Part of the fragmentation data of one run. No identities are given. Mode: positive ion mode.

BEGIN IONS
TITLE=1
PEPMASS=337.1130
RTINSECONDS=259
149.0610 3
179.0065 4
215.0285 5
335.1907 100
337.1126 54
END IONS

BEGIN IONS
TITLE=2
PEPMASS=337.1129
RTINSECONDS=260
335.1913 100
337.1132 31
END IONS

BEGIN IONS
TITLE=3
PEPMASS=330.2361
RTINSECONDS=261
105.0360 23
125.0626 4
149.0634 100
149.0997 3
150.0664 5
209.1219 11
END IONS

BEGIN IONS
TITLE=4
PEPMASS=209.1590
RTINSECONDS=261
77.0399 8
95.0528 12
105.0363 100
106.0423 3
149.0634 53
END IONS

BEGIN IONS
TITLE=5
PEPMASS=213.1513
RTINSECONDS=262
77.0409 4
95.0514 10
105.0364 100
106.0400 10
135.1207 5
149.0634 42
150.0668 4
END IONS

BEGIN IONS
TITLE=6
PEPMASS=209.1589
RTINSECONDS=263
77.0396 4
91.0572 4
95.0515 11
105.0366 100
105.0739 3
106.0407 3
135.1202 4
149.0630 46
END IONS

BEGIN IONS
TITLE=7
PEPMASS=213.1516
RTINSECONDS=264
77.0402 7
95.0514 12
105.0365 100
106.0417 8
149.0636 42
150.0662 5
END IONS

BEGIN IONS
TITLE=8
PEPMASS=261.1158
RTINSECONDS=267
107.0892 7
109.0684 5
123.0817 5
149.0992 6
179.0045 6
197.0166 15
215.0252 21
261.1169 100
END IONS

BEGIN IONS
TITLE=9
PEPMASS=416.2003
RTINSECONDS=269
99.0463 6
105.0362 13
145.0516 4
149.0630 100
150.0688 7
193.0907 4
233.1085 4
END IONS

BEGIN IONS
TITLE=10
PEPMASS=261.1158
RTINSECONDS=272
95.0508 3
105.0362 14
106.0424 4
151.0288 2
160.9946 6
161.9990 2
179.0053 11
180.0067 5
197.0153 23
198.0214 6
201.0096 2
211.0364 3
215.0280 37
216.0303 7
217.0306 3
219.0207 3
229.0465 4
261.1159 100
END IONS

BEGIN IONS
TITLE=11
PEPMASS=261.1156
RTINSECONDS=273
95.0512 4
105.0358 15
106.0390 6
133.0201 3
160.9966 4
161.9990 3
179.0066 17
180.0067 6
183.0011 3
193.0209 3
197.0161 18
198.0191 9
201.0095 6
215.0271 35
216.0307 14
219.0212 4
229.0442 3
261.1156 100
END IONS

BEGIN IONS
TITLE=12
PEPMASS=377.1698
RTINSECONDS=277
105.0357 20
145.0731 7
160.9946 8
179.0057 19
191.0637 10
197.0163 36
197.0875 22
206.0932 10
209.0733 11
215.0272 56
233.0379 4
255.0589 4
258.1074 100
259.1102 5
277.0812 8
295.0918 41
296.0948 6
313.1028 23
END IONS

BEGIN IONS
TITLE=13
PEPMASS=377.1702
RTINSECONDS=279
105.0354 27
145.0727 11
154.0786 5
160.9949 11
179.0056 27
191.0630 14
197.0162 45
197.0879 22
206.0923 14
209.0731 16
215.0272 70
216.0312 6
233.0385 7
258.1072 100
277.0802 9
295.0918 52
296.0955 6
313.1014 29
END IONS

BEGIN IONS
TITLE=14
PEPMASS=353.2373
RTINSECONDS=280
105.0350 4
105.0729 3
137.0974 2
149.0646 3
149.0965 3
191.0716 2
197.0180 2
215.0308 2
229.0803 3
247.0892 7
259.1240 3
269.1068 3
270.1160 3
287.1228 6
333.1780 2
351.1918 8
351.2231 22
353.2375 100
END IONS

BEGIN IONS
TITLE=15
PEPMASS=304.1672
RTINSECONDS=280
81.0701 13
105.0353 40
109.1032 12
149.0620 13
160.9950 14
179.0063 33
191.0623 23
197.0168 80
209.0731 12
215.0268 100
217.0815 14
229.0782 22
231.0928 35
247.0893 64
251.1008 12
269.1104 52
287.1232 57
295.0938 11
END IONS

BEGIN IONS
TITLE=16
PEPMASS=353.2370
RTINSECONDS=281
81.0719 2
131.0871 2
229.0788 8
231.0958 3
247.0900 8
248.0959 2
259.1208 3
269.1112 10
270.1194 3
273.1029 2
287.1217 10
288.1274 4
291.1194 2
333.1826 4
334.1848 3
351.1902 13
351.2209 25
353.2375 100
END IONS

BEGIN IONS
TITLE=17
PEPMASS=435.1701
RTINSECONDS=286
129.0721 1
131.0869 1
133.1037 3
142.0805 1
147.0840 1
149.0615 1
157.1041 1
175.1149 10
176.1178 1
235.1375 18
236.1406 3
317.1412 3
347.1162 1
377.1638 10
378.1673 1
433.2263 2
433.2655 1
435.1703 100
END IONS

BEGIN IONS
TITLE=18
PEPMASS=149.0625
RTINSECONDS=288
77.0396 24
95.0504 29
105.0366 100
106.0391 10
149.0627 21
END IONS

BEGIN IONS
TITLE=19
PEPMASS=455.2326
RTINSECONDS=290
97.1023 4
125.0982 16
135.0818 5
149.0631 17
171.1205 4
189.1167 7
197.0195 4
211.0976 24
245.1411 14
247.1040 4
267.1253 21
285.0716 4
285.1249 8
452.2814 5
453.1765 5
453.2566 8
453.2931 9
455.2335 100
END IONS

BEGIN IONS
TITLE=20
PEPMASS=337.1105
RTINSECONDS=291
81.0729 4
105.0361 14
107.0512 5
109.0678 3
119.0885 3
145.0679 4
149.0618 4
149.0950 3
150.0660 6
179.0065 6
197.0164 10
215.0265 8
219.0663 3
335.1895 17
335.2202 14
337.1107 100
END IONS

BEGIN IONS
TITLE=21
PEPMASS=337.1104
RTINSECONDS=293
105.0338 4
106.0369 3
119.0876 3
149.0587 3
150.9856 3
151.0803 3
159.1202 3
161.0966 3
179.0042 3
197.0143 5
215.0267 6
245.0698 6
318.2500 6
335.1885 6
335.2339 5
337.1109 100
END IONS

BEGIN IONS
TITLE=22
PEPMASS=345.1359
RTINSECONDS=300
93.0700 5
105.0347 100
106.0361 5
109.1033 8
131.0869 5
135.0449 7
149.0627 10
149.0990 5
155.1100 5
163.0783 78
164.0807 8
173.1193 6
179.0728 10
193.1255 10
211.1362 9
247.0878 8
293.2154 9
345.1369 15
END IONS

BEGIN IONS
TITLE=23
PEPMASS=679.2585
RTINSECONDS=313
335.1922 3
337.1087 57
338.1123 9
349.2016 7
351.1855 4
351.2198 4
353.1027 62
354.1056 6
365.1391 100
365.1935 3
366.1425 26
367.1478 4
369.0936 4
END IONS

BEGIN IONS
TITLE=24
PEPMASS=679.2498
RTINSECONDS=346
335.2183 5
337.1043 50
338.1088 9
363.1756 3
365.1353 100
366.1390 18
367.1507 3
367.2068 6
END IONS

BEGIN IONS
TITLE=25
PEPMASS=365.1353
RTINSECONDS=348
95.0476 6
97.1022 8
105.0334 10
121.0989 5
134.9840 10
149.0597 6
152.9945 25
162.9780 14
180.9889 37
215.0208 12
363.2068 7
365.1344 100
END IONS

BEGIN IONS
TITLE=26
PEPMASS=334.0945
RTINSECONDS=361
105.0327 33
149.0588 100
150.0621 10
197.0112 4
215.0214 6
END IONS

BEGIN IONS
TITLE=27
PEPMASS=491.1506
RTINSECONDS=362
105.0328 38
106.0359 3
149.0587 59
150.0620 7
179.0003 3
197.0109 6
215.0212 9
267.0520 6
285.0632 8
334.0943 100
335.0968 10
371.0777 12
389.0876 9
475.1031 28
476.1063 8
END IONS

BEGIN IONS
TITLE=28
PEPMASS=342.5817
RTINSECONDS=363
77.0379 4
95.0486 6
105.0327 100
106.0359 8
149.0587 65
150.0623 6
150.9827 20
163.0745 13
168.9933 8
176.9982 5
194.9725 5
195.0098 10
212.9830 18
220.9887 5
230.9939 5
238.9984 21
265.0099 4
283.0250 21
END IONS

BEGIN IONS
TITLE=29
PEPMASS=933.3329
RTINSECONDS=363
469.0435 9
619.2200 100
620.2234 35
621.2211 10
637.2302 11
638.2328 4
END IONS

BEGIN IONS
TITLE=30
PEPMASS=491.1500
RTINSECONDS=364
105.0324 38
106.0356 4
149.0585 60
150.0618 7
179.0005 3
197.0104 6
215.0209 10
267.0517 5
285.0620 9
334.0940 100
335.0971 11
345.0627 3
371.0771 11
389.0878 10
475.1024 25
476.1060 8
END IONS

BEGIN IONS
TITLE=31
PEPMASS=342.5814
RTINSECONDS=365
105.0329 100
106.0362 6
149.0588 50
150.0621 6
150.9825 11
163.0739 25
164.0771 4
168.9931 6
195.0085 7
212.9829 10
220.9875 3
230.9912 4
238.9971 12
265.0125 3
283.0251 14
END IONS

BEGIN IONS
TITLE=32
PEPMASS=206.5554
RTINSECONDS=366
77.0377 13
95.0484 14
105.0331 100
106.0377 12
150.9837 12
160.9914 30
168.9924 11
179.0005 47
197.0110 67
END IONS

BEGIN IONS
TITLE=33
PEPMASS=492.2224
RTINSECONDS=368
105.0325 43
106.0362 4
149.0581 68
150.0617 8
178.9991 3
184.0715 4
197.0104 7
215.0203 14
267.0517 5
273.0757 4
285.0617 10
334.0932 100
335.0968 9
345.0628 5
371.0779 11
389.0862 10
475.1017 26
476.1025 9
END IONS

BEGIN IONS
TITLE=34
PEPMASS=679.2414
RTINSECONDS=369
337.1008 50
338.1043 9
365.1320 100
366.1352 22
677.4332 5
END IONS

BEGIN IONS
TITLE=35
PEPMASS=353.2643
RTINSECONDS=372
79.0533 23
81.0695 44
93.0682 57
95.0845 62
107.0839 65
109.0994 31
121.0999 55
131.0845 52
133.0992 25
135.1151 66
145.0993 41
149.1305 48
159.1151 24
163.1454 33
173.1306 42
233.0754 87
243.2083 51
261.2187 100
END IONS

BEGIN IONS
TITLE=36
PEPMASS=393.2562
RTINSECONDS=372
105.0332 3
125.0956 3
149.0573 4
247.0822 3
301.2142 4
335.1832 4
353.1946 3
355.2147 4
373.2214 13
391.2418 14
393.2554 100
END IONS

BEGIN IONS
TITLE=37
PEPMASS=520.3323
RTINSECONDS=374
105.0326 6
124.9985 5
149.0577 19
150.0610 3
163.0722 4
184.0711 100
185.0752 6
334.0925 6
END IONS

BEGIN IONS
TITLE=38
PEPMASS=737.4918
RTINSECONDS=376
149.0572 1
189.1099 1
227.1257 1
337.0944 2
349.1393 2
365.1283 1
367.1396 1
407.1812 1
421.1651 1
421.2539 2
423.1885 1
427.1985 1
614.2772 1
674.2871 2
734.3132 5
735.3132 3
735.4664 3
737.4911 100
END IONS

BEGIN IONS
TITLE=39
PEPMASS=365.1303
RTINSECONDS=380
79.0543 7
81.0679 8
83.0486 7
95.0489 6
95.0832 8
105.0306 14
105.0677 7
107.0844 9
133.0997 9
135.1153 7
141.0873 8
151.1089 16
197.0101 7
215.0205 12
243.0929 7
277.2105 11
285.0641 6
365.1296 100
END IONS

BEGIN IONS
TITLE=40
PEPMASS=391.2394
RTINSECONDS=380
105.0306 3
119.0472 2
149.0599 6
163.0707 3
164.0731 2
197.0083 3
389.2213 3
391.2381 100
END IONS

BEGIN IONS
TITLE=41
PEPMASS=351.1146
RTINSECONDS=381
79.0537 4
81.0327 5
81.0696 5
91.0547 6
95.0482 6
95.0837 5
105.0335 7
105.0680 5
107.0833 6
119.0840 4
125.0957 5
133.0988 5
149.0570 7
151.1086 24
165.1254 9
277.2138 7
311.1870 4
351.1140 100
END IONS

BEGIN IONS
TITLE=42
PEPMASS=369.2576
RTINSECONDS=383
81.0325 24
81.0683 18
93.0677 21
95.0473 29
95.0840 13
105.0681 17
107.0840 25
109.0991 15
119.0833 13
133.0990 24
135.1156 12
147.1148 15
151.1091 100
161.1306 16
165.1251 27
179.1405 13
249.2180 21
277.2119 55
END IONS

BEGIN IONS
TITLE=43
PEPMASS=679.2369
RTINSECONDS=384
337.0992 43
338.1031 9
351.1147 28
351.1752 3
352.1203 5
365.1296 100
366.1332 23
367.1360 3
369.1884 5
END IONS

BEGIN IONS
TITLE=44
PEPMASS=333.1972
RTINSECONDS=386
105.0319 29
106.0343 5
149.0573 100
150.0608 11
215.0190 5
331.1828 3
333.1987 4
END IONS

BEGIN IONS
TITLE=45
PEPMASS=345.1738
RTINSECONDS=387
105.0314 93
106.0341 5
149.0565 7
158.9788 3
163.0719 75
164.0740 12
215.0164 4
215.0411 9
233.0514 18
289.1118 54
290.1133 4
345.1743 100
END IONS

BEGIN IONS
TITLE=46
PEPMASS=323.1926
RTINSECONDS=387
109.0028 11
136.9972 100
138.0008 4
155.0080 12
211.0693 4
END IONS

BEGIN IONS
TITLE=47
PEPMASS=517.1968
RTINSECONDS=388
105.0311 13
149.0567 100
150.0602 11
193.0818 6
END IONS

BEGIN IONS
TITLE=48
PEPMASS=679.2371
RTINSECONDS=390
337.0981 52
338.1029 13
365.1285 100
366.1325 21
367.1354 3
END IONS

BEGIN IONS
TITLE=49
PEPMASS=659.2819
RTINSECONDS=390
149.0570 5
289.1084 4
291.0919 8
337.0969 63
338.0992 12
345.1199 3
345.1733 100
346.1763 18
347.1520 65
348.1569 10
365.1316 6
END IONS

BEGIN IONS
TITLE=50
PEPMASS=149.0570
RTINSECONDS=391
77.0377 19
95.0470 25
105.0327 100
106.0368 9
149.0580 16
END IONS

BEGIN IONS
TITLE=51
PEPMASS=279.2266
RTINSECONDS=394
67.0532 22
79.0527 24
81.0681 78
91.0536 11
93.0685 25
95.0833 100
107.0836 23
109.0983 27
119.0823 11
121.0990 16
123.1153 12
131.0833 20
135.1139 15
137.1293 11
145.0987 11
149.1287 11
159.1132 9
215.0188 10
END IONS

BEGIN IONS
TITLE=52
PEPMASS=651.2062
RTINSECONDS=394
327.1778 4
333.1445 5
334.1476 4
335.1482 5
335.1808 10
337.0975 100
338.1016 17
345.1901 8
351.1542 7
352.1573 5
353.1933 10
365.1285 6
371.2047 5
389.2131 3
649.2871 4
END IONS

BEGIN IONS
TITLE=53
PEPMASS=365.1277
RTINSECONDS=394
105.0308 22
106.0338 3
163.0716 4
164.0739 1
178.9967 2
197.0085 4
215.0176 5
216.0208 1
243.0920 1
365.1277 100
END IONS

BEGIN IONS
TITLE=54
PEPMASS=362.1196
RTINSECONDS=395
105.0311 100
106.0342 8
163.0718 63
164.0751 8
178.9984 5
197.0073 10
215.0174 14
END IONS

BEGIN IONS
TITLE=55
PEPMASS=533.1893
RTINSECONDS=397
105.0310 100
106.0335 4
163.0721 78
164.0749 9
178.9974 4
197.0083 10
215.0178 13
313.0885 4
359.0718 5
362.1200 75
363.1227 7
399.1016 10
503.1257 92
504.1283 30
505.1338 7
521.1354 12
522.1364 5
531.3499 4
END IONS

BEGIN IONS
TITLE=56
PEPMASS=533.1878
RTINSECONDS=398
105.0316 100
106.0335 17
135.1146 10
149.0539 28
163.0716 86
175.0928 10
197.0065 12
213.1051 13
215.0150 23
227.1200 18
357.2263 14
362.1193 40
399.1031 11
503.1246 90
504.1299 32
521.1441 13
530.2805 14
531.3439 84
END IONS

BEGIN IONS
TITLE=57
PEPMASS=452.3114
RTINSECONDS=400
89.0582 21
101.0942 7
105.0315 12
107.0672 6
111.0406 10
145.1187 27
149.0558 8
155.0670 100
156.0703 8
157.0819 20
163.1295 41
173.0775 17
217.1014 14
255.1537 12
261.1266 6
295.0672 16
317.1888 23
331.1425 6
END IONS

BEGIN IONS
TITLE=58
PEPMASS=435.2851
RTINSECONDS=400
89.0573 21
101.0921 6
105.0299 4
107.0680 9
111.0409 11
113.0562 4
127.0710 4
145.1188 12
155.0668 100
156.0705 9
157.0838 19
163.1291 22
173.0766 14
217.1016 8
255.1528 5
261.1283 8
266.2802 4
317.1872 14
END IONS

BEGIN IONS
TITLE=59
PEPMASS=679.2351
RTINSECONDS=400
337.0972 96
338.0996 19
365.1270 100
366.1323 22
367.1322 3
676.3899 5
END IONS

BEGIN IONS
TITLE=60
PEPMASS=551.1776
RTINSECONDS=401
105.0307 11
149.0561 100
150.0594 9
193.0812 6
END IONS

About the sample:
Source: Homo sapiens
Acquired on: maXis
Preparation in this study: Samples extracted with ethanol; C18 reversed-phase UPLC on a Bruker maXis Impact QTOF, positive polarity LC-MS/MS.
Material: oral cavity swab
Clinical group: healthy late preterm infant
Method: C18 RP-UPLC maXis Impact positive mode
